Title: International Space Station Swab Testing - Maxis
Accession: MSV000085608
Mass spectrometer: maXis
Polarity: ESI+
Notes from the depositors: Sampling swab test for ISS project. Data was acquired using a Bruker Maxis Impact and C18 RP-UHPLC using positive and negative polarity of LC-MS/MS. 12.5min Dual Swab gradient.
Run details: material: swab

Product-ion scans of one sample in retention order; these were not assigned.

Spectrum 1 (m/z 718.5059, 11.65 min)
m/z	Int.
117.093	18
175.134	12
233.178	13
380.248	27
389.253	22
409.270	37
438.288	31
438.793	18
447.297	26
467.311	34
467.813	23
496.331	26
496.833	16
525.350	14
563.373	20
621.421	16
679.465	13
715.483	75
715.817	100
716.153	76
716.485	40
716.820	17

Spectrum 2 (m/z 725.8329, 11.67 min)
m/z	Int.
186.125	1
380.247	1
389.254	1
409.268	1
409.770	1
438.288	1
447.294	1
467.311	1
467.810	1
496.332	1
496.832	1
505.337	1
525.353	1
554.374	1
563.376	1
583.397	1
679.462	1
706.151	6
706.486	8
706.819	4
707.153	2
725.832	100

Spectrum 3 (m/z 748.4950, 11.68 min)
m/z	Int.
706.150	12
706.487	14
706.821	5
725.160	10
725.497	88
725.833	100
726.166	75
726.500	32
726.837	11
727.166	7
744.837	5

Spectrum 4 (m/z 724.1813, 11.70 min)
m/z	Int.
175.133	21
351.224	23
380.246	38
389.250	32
409.269	35
438.288	58
438.789	26
447.296	42
467.309	52
467.812	24
496.331	42
496.835	26
505.337	35
525.353	41
554.376	37
563.377	28
583.397	28
621.418	28
679.463	43
706.148	100
706.484	88
706.814	29

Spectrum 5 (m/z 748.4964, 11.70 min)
m/z	Int.
706.483	6
706.818	5
724.824	5
725.162	4
725.496	89
725.833	100
726.167	70
726.501	36
726.834	16
744.847	6
745.174	6

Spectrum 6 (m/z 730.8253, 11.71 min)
m/z	Int.
706.149	74
706.483	100
706.819	56
707.155	34
707.482	9
726.843	7
727.170	35
727.501	17
727.842	8
730.828	36

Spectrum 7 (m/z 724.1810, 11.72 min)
m/z	Int.
117.092	53
175.135	40
380.248	85
389.251	65
409.268	94
409.771	46
438.287	97
438.792	52
447.294	70
467.309	89
467.812	58
496.332	100
496.835	56
505.337	45
525.353	95
554.374	53
563.379	42
621.419	68
679.463	73
706.152	91
706.488	100
706.819	46

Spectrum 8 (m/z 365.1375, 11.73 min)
m/z	Int.
90.977	13
105.035	9
158.965	9
162.999	4
179.070	3
191.069	3
235.094	4
237.114	4
295.116	4
307.153	4
363.189	4
365.136	100

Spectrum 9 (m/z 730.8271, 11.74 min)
m/z	Int.
706.151	85
706.485	100
706.819	88
707.153	26
707.489	13
726.166	8
726.506	11
726.840	21
727.170	72
727.504	23
727.836	12
730.824	48

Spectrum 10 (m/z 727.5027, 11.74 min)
m/z	Int.
725.497	82
725.832	100

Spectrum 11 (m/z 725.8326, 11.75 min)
m/z	Int.
117.092	1
380.248	1
389.252	1
409.268	1
438.290	1
447.294	1
467.310	1
467.814	1
496.331	1
496.834	1
505.337	1
525.353	1
554.376	1
621.420	1
679.462	1
706.153	1
706.486	1
706.818	1
725.833	100

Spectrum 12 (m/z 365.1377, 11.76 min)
m/z	Int.
90.977	22
121.064	6
123.041	4
158.966	14
163.000	6
179.071	7
209.087	6
226.954	6
235.034	4
243.097	5
303.120	4
363.163	4
363.215	5
365.137	100

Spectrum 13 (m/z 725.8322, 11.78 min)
m/z	Int.
380.247	1
389.251	1
409.268	1
409.768	1
438.290	1
447.293	1
467.311	1
467.812	1
496.332	1
496.832	1
505.336	1
525.353	1
554.375	1
563.377	1
621.422	1
679.463	1
706.149	1
706.483	1
725.832	100

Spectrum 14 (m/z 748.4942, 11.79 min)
m/z	Int.
725.498	88
725.831	100
726.167	65
726.500	29
726.833	11
727.172	4
744.841	11
745.181	8
745.513	7

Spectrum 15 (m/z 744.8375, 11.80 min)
m/z	Int.
725.498	86
725.831	100
726.167	55
726.503	21
726.833	7
744.842	29

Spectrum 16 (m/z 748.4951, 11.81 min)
m/z	Int.
725.498	82
725.833	100
726.166	68
726.501	35
726.835	13
744.842	16
745.179	11
745.513	10

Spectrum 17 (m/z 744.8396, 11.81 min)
m/z	Int.
725.498	98
725.833	100
726.167	58
726.504	26
726.836	8
744.844	39

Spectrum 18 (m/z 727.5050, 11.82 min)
m/z	Int.
725.498	80
725.832	100

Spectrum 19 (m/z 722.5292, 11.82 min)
m/z	Int.
117.092	37
175.134	39
351.227	30
380.247	51
389.253	59
409.267	88
409.770	43
438.289	100
438.790	49
447.296	80
467.310	90
467.812	60
496.331	97
496.835	50
505.337	61
525.353	71
525.854	41
554.373	50
563.378	52
583.393	34
621.421	47
679.462	65

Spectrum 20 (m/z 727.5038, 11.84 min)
m/z	Int.
725.498	82
725.832	100

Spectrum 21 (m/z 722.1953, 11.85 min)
m/z	Int.
117.092	47
351.226	31
380.247	72
380.749	34
389.252	54
409.268	80
409.770	41
438.289	92
438.791	51
447.293	62
467.311	100
467.810	55
496.331	86
496.833	52
505.335	55
525.352	60
525.853	44
554.374	43
563.377	39
583.392	35
621.421	51
679.466	59

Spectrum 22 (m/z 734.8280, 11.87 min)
m/z	Int.
117.092	5
226.953	8
380.246	5
389.249	6
408.252	4
409.270	9
438.291	9
447.289	6
466.292	5
495.321	5
496.335	6
505.328	5
525.354	6
554.868	5
583.392	5
679.462	5
719.483	9
719.827	9
731.164	11
731.491	12
731.821	12
734.832	100

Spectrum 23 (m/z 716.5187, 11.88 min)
m/z	Int.
117.092	48
186.125	27
313.199	35
351.225	29
380.248	59
380.751	27
389.252	52
409.268	91
409.767	44
438.289	98
438.791	55
447.294	45
467.310	100
467.812	45
496.329	59
496.835	32
505.337	30
525.350	50
525.851	26
554.373	35
554.874	27
583.393	32

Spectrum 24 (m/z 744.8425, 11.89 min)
m/z	Int.
725.498	88
725.832	98
726.166	63
726.501	27
726.839	8
744.844	100

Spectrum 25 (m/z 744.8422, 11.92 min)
m/z	Int.
725.497	62
725.831	66
726.166	40
726.500	17
726.834	5
744.843	100

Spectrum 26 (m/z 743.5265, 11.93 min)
m/z	Int.
438.289	4
467.312	5
496.330	6
725.497	100
725.834	92
726.164	50
726.503	15
726.839	6

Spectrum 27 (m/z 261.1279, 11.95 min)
m/z	Int.
129.073	46
133.065	53
147.082	56
161.101	79
164.109	54
167.998	50
189.091	100
228.899	46

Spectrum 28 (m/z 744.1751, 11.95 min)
m/z	Int.
380.246	5
409.271	4
438.288	5
467.311	4
496.325	5
554.374	4
725.495	88
725.831	100
726.164	62
726.498	20
726.831	6
744.172	78

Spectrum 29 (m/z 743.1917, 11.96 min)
m/z	Int.
380.250	5
409.270	5
409.773	5
438.287	8
447.287	4
467.307	6
467.806	5
496.328	5
525.349	7
525.854	5
554.374	5
563.376	5
725.497	100
725.833	89
726.164	44
726.501	15
726.832	6
737.510	7

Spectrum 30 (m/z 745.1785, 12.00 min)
m/z	Int.
117.092	1
389.251	1
409.266	1
438.288	1
447.291	1
467.308	1
467.812	1
496.329	1
525.352	1
525.852	1
554.376	1
583.393	1
725.496	11
725.833	14
726.165	9
726.500	4
726.833	1
737.503	1
745.179	100

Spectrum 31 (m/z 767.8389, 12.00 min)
m/z	Int.
216.923	6
226.952	5
725.495	14
725.837	18
726.164	14
744.179	6
744.502	9
744.844	84
745.179	100
745.510	52
745.847	30
746.181	12
746.516	5
764.182	5

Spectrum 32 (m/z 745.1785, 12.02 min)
m/z	Int.
380.242	1
389.254	1
409.268	1
409.772	1
438.288	1
447.294	1
467.310	1
496.329	1
525.854	1
554.375	1
679.460	1
725.498	7
725.831	8
726.166	5
726.497	2
726.830	1
737.501	1
745.178	100

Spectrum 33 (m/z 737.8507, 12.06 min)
m/z	Int.
117.092	33
157.104	27
351.222	23
380.245	51
389.252	41
409.268	85
438.288	65
438.788	40
447.297	47
466.303	25
467.309	100
467.808	35
496.331	73
496.834	42
525.351	54
525.851	32
554.372	51
583.392	40
612.410	25
679.454	24
735.158	44
735.494	33
